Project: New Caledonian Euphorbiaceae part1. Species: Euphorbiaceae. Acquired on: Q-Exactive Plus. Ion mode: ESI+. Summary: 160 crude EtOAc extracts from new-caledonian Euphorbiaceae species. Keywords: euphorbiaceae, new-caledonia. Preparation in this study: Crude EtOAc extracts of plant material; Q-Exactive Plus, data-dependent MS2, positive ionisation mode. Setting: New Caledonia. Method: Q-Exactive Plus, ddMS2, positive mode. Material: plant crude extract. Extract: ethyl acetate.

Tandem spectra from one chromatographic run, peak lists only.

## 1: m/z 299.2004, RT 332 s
<peaks>
(213.127,100%)
(211.112,56%)
(173.096,51%)
(187.111,45%)
(199.112,41%)
(225.127,22%)
(201.127,21%)
(281.189,21%)
(197.096,19%)
(185.096,16%)
</peaks>

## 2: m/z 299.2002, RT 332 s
<peaks>
(213.127,100%)
(211.111,58%)
(173.096,58%)
(187.111,44%)
(199.111,36%)
(214.131,32%)
(281.190,22%)
(212.115,21%)
(225.127,21%)
(185.096,17%)
</peaks>

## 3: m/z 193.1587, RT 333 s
<peaks>
(109.065,100%)
(193.159,72%)
(175.148,55%)
(135.117,49%)
(107.086,32%)
(119.086,27%)
(95.050,26%)
(133.101,26%)
(69.070,25%)
(95.086,25%)
</peaks>

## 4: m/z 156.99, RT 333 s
<peaks>
(115.964,100%)
(74.938,30%)
(133.975,21%)
(125.003,18%)
(106.992,14%)
(92.949,10%)
(97.008,5%)
</peaks>

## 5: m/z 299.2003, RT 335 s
<peaks>
(213.127,100%)
(173.096,55%)
(211.112,54%)
(187.112,51%)
(199.112,40%)
(225.127,27%)
(281.190,27%)
(201.128,26%)
(185.096,18%)
(197.097,16%)
</peaks>

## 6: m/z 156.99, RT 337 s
<peaks>
(115.964,100%)
(74.938,29%)
(133.975,21%)
(125.003,15%)
(106.992,12%)
(92.949,10%)
(97.008,4%)
</peaks>

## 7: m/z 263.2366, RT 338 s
<peaks>
(81.070,100%)
(95.086,93%)
(67.055,63%)
(109.101,63%)
(123.117,27%)
(121.101,24%)
(263.236,23%)
(245.226,22%)
(133.101,22%)
(93.070,21%)
</peaks>

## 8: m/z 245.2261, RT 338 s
<peaks>
(245.226,100%)
(161.132,89%)
(133.101,77%)
(95.086,67%)
(121.101,65%)
(81.070,58%)
(147.117,57%)
(175.148,50%)
(119.086,46%)
(93.070,45%)
</peaks>

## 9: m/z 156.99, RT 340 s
<peaks>
(115.964,100%)
(74.938,30%)
(133.975,21%)
(125.003,15%)
(106.992,12%)
(92.949,10%)
(97.008,5%)
</peaks>

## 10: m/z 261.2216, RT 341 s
<peaks>
(243.211,100%)
(93.070,90%)
(107.086,77%)
(121.102,77%)
(81.071,70%)
(261.221,66%)
(135.117,62%)
(95.086,53%)
(79.055,47%)
(131.086,45%)
</peaks>

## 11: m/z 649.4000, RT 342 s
<peaks>
(335.152,100%)
(189.006,76%)
(203.022,46%)
(174.990,42%)
(233.084,30%)
(215.022,26%)
(179.037,25%)
(225.043,25%)
(229.037,24%)
(185.011,23%)
</peaks>

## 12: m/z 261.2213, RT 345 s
<peaks>
(93.070,100%)
(107.086,90%)
(121.101,84%)
(81.070,73%)
(243.211,72%)
(135.117,69%)
(261.221,69%)
(95.086,58%)
(149.132,58%)
(79.055,53%)
</peaks>

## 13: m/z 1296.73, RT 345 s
<peaks>
(341.173,100%)
(342.176,24%)
(659.357,17%)
(660.360,10%)
(641.346,7%)
(323.163,6%)
</peaks>

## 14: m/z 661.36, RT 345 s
<peaks>
(342.177,100%)
(341.173,93%)
(343.181,18%)
(324.166,12%)
(323.163,12%)
(642.350,9%)
(255.135,7%)
(256.140,6%)
(325.174,5%)
(661.362,4%)
</peaks>

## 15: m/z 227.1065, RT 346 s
<peaks>
(185.096,100%)
(227.107,75%)
(186.100,11%)
(212.119,9%)
(199.112,8%)
(209.096,4%)
</peaks>

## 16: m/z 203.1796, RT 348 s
<peaks>
(147.117,100%)
(203.180,97%)
(105.070,69%)
(133.101,64%)
(95.086,49%)
(109.101,45%)
(119.086,39%)
(161.132,37%)
(81.070,27%)
(107.086,26%)
</peaks>

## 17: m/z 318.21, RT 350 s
<peaks>
(318.211,100%)
(225.158,17%)
(56.965,16%)
(216.153,16%)
(177.091,15%)
(189.092,14%)
(121.102,12%)
(81.070,10%)
(69.070,10%)
(173.096,10%)
</peaks>

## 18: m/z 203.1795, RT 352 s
<peaks>
(203.179,100%)
(147.117,88%)
(133.101,62%)
(95.086,59%)
(119.086,40%)
(105.070,39%)
(109.101,39%)
(161.132,30%)
(107.086,29%)
(81.070,29%)
</peaks>

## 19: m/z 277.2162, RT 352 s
<peaks>
(93.070,100%)
(107.086,59%)
(135.117,54%)
(121.101,51%)
(81.070,49%)
(79.055,46%)
(95.086,35%)
(67.055,29%)
(235.169,26%)
(277.216,21%)
</peaks>

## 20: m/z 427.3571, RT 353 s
<peaks>
(95.086,100%)
(109.101,67%)
(107.086,56%)
(121.101,55%)
(175.148,53%)
(161.132,48%)
(135.117,45%)
(119.086,44%)
(203.179,44%)
(147.117,40%)
</peaks>

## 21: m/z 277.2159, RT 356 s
<peaks>
(93.070,100%)
(81.070,81%)
(67.055,68%)
(107.086,65%)
(79.055,58%)
(81.034,55%)
(69.070,54%)
(95.049,50%)
(95.086,46%)
(277.216,44%)
</peaks>

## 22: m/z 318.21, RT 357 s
<peaks>
(318.211,100%)
(303.937,11%)
(69.070,9%)
(182.175,8%)
(81.890,7%)
(245.115,7%)
(61.935,7%)
</peaks>

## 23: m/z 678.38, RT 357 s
<peaks>
(515.319,100%)
(678.375,61%)
(516.322,40%)
(347.094,6%)
(517.325,4%)
</peaks>

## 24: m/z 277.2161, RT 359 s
<peaks>
(93.070,100%)
(81.070,87%)
(67.055,79%)
(95.049,65%)
(81.034,63%)
(107.086,62%)
(79.055,59%)
(69.070,57%)
(95.086,52%)
(277.216,46%)
</peaks>

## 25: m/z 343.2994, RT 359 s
<peaks>
(95.086,100%)
(81.070,73%)
(109.101,65%)
(137.133,52%)
(135.117,48%)
(123.117,47%)
(107.086,41%)
(121.101,40%)
(149.132,39%)
(325.288,33%)
</peaks>

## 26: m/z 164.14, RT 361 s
<peaks>
(164.143,100%)
(113.964,55%)
(131.974,15%)
(72.938,14%)
(90.948,6%)
</peaks>

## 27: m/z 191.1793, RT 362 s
<peaks>
(135.117,100%)
(191.179,82%)
(121.101,80%)
(109.101,73%)
(95.086,58%)
(107.086,46%)
(69.070,26%)
(93.070,25%)
(149.132,25%)
(83.086,22%)
</peaks>

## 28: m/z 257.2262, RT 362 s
<peaks>
(257.226,100%)
(95.086,41%)
(201.164,39%)
(109.101,39%)
(175.148,35%)
(161.132,34%)
(135.117,28%)
(149.132,27%)
(147.117,26%)
(81.070,21%)
</peaks>

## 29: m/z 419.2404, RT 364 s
<peaks>
(317.172,100%)
(81.070,22%)
(137.060,18%)
(223.062,15%)
(229.035,15%)
(195.032,13%)
(359.152,12%)
(205.053,12%)
(207.067,11%)
(318.176,11%)
</peaks>

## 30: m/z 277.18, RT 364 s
<peaks>
(137.060,100%)
(93.070,98%)
(81.070,58%)
(107.086,57%)
(79.055,52%)
(121.101,38%)
(67.055,36%)
(135.117,36%)
(95.086,34%)
(69.070,33%)
</peaks>

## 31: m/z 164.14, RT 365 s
<peaks>
(164.143,100%)
(113.964,54%)
(131.974,14%)
(72.938,14%)
(90.948,5%)
</peaks>

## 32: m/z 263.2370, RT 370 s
<peaks>
(81.070,100%)
(95.086,99%)
(67.055,65%)
(109.101,62%)
(123.117,26%)
(121.101,25%)
(263.237,24%)
(93.070,23%)
(133.101,22%)
(83.086,22%)
</peaks>

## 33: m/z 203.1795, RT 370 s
<peaks>
(203.179,100%)
(95.086,52%)
(147.117,45%)
(109.101,39%)
(107.086,33%)
(133.101,23%)
(119.086,22%)
(161.132,21%)
(81.070,20%)
(105.070,20%)
</peaks>

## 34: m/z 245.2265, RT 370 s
<peaks>
(245.226,100%)
(161.132,86%)
(133.101,69%)
(121.101,61%)
(95.086,55%)
(147.117,51%)
(81.070,50%)
(175.148,46%)
(93.070,41%)
(119.086,39%)
</peaks>

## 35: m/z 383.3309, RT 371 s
<peaks>
(95.086,100%)
(119.086,84%)
(109.102,72%)
(191.179,72%)
(121.101,70%)
(81.070,69%)
(161.132,68%)
(149.132,60%)
(107.086,58%)
(135.117,56%)
</peaks>

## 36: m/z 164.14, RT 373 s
<peaks>
(164.143,100%)
(113.964,49%)
(131.974,13%)
(72.938,13%)
(90.948,5%)
(63.900,4%)
(107.086,2%)
</peaks>

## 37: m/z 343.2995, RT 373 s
<peaks>
(95.086,100%)
(81.070,75%)
(109.101,75%)
(107.086,44%)
(137.133,43%)
(123.117,39%)
(240.232,38%)
(135.117,38%)
(121.101,37%)
(149.132,35%)
</peaks>

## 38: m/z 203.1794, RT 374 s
<peaks>
(203.179,100%)
(95.086,50%)
(147.117,48%)
(109.101,37%)
(107.086,35%)
(133.101,28%)
(84.960,28%)
(105.070,26%)
(119.086,23%)
(81.070,21%)
</peaks>

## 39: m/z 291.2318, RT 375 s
<peaks>
(135.117,100%)
(93.070,98%)
(107.086,79%)
(121.101,72%)
(81.070,63%)
(149.132,51%)
(79.055,43%)
(95.086,40%)
(67.055,31%)
(109.101,23%)
</peaks>

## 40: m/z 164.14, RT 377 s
<peaks>
(164.143,100%)
(113.964,47%)
(131.974,12%)
(72.938,11%)
(90.948,4%)
(107.086,3%)
(81.070,2%)
</peaks>

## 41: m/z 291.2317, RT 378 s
<peaks>
(93.070,100%)
(135.117,79%)
(121.101,77%)
(107.086,75%)
(81.070,53%)
(79.055,51%)
(149.132,47%)
(95.086,45%)
(67.055,31%)
(133.101,21%)
</peaks>

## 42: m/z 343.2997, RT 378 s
<peaks>
(95.086,100%)
(81.070,64%)
(109.101,63%)
(121.101,53%)
(123.117,52%)
(137.132,51%)
(135.117,47%)
(149.132,41%)
(107.086,40%)
(147.117,33%)
</peaks>

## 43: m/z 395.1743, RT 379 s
<peaks>
(98.097,100%)
(311.117,54%)
(182.154,15%)
(189.006,8%)
(63.937,7%)
(312.121,4%)
</peaks>

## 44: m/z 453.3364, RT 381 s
<peaks>
(163.148,100%)
(151.075,64%)
(291.195,36%)
(107.086,34%)
(95.086,29%)
(189.164,28%)
(135.117,27%)
(453.343,25%)
(121.101,24%)
(133.101,23%)
</peaks>

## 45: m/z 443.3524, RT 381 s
<peaks>
(443.352,100%)
(95.086,56%)
(109.101,55%)
(135.117,50%)
(189.163,49%)
(203.143,43%)
(203.179,42%)
(161.132,37%)
(107.086,36%)
(121.101,35%)
</peaks>

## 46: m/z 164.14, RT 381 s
<peaks>
(164.143,100%)
(113.964,45%)
(131.974,11%)
(72.938,11%)
(90.948,4%)
(107.086,2%)
</peaks>

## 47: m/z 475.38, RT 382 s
<peaks>
(236.149,100%)
(237.152,17%)
(144.102,11%)
(58.066,9%)
(456.367,8%)
(475.382,6%)
(457.371,4%)
</peaks>

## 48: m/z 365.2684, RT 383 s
<peaks>
(149.132,100%)
(95.086,89%)
(69.070,75%)
(135.117,74%)
(81.070,67%)
(109.101,61%)
(121.101,61%)
(163.148,45%)
(107.086,45%)
(319.264,41%)
</peaks>

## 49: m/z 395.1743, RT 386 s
<peaks>
(98.097,100%)
(311.117,52%)
(182.154,18%)
</peaks>

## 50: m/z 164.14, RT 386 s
<peaks>
(164.143,100%)
(113.964,44%)
(131.974,12%)
(72.938,11%)
(90.948,5%)
(140.984,3%)
(107.086,3%)
(81.070,2%)
</peaks>

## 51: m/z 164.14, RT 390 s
<peaks>
(164.143,100%)
(113.964,44%)
(131.974,12%)
(72.938,11%)
(90.948,5%)
(107.086,2%)
(100.025,2%)
</peaks>

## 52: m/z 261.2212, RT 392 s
<peaks>
(93.070,100%)
(121.101,88%)
(107.086,81%)
(135.117,75%)
(81.070,68%)
(95.086,63%)
(261.221,63%)
(149.132,56%)
(79.055,52%)
(67.055,49%)
</peaks>

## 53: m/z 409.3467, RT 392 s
<peaks>
(95.086,100%)
(109.101,75%)
(85.065,69%)
(135.117,63%)
(161.132,60%)
(191.179,59%)
(121.101,58%)
(107.086,54%)
(201.164,54%)
(187.148,52%)
</peaks>

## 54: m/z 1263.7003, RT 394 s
<peaks>
(643.346,100%)
(599.356,34%)
(644.349,18%)
(581.345,16%)
(625.335,11%)
(563.335,7%)
(600.359,6%)
</peaks>

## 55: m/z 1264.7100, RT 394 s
<peaks>
(643.346,100%)
(644.349,52%)
(599.356,36%)
(581.345,19%)
(600.359,18%)
(625.335,11%)
(582.348,9%)
(563.334,8%)
(645.351,6%)
(626.339,6%)
</peaks>

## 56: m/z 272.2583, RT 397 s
<peaks>
(83.086,100%)
(69.070,91%)
(97.102,69%)
(57.071,53%)
(55.055,31%)
(71.086,28%)
(81.070,23%)
(95.086,22%)
(107.086,21%)
(135.116,20%)
</peaks>

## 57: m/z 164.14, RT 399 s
<peaks>
(164.143,100%)
(113.964,42%)
(131.974,12%)
(72.938,11%)
(90.948,5%)
</peaks>

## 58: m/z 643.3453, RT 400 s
<peaks>
(643.345,100%)
(625.334,55%)
(599.355,53%)
(581.345,49%)
(89.060,25%)
(563.337,19%)
(607.323,12%)
(582.345,10%)
(626.340,10%)
(600.359,9%)
</peaks>

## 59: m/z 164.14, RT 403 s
<peaks>
(164.143,100%)
(113.964,39%)
(131.974,10%)
(72.938,9%)
(90.948,5%)
(107.086,3%)
</peaks>

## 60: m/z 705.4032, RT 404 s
<peaks>
(705.403,100%)
(543.351,87%)
(544.354,11%)
</peaks>
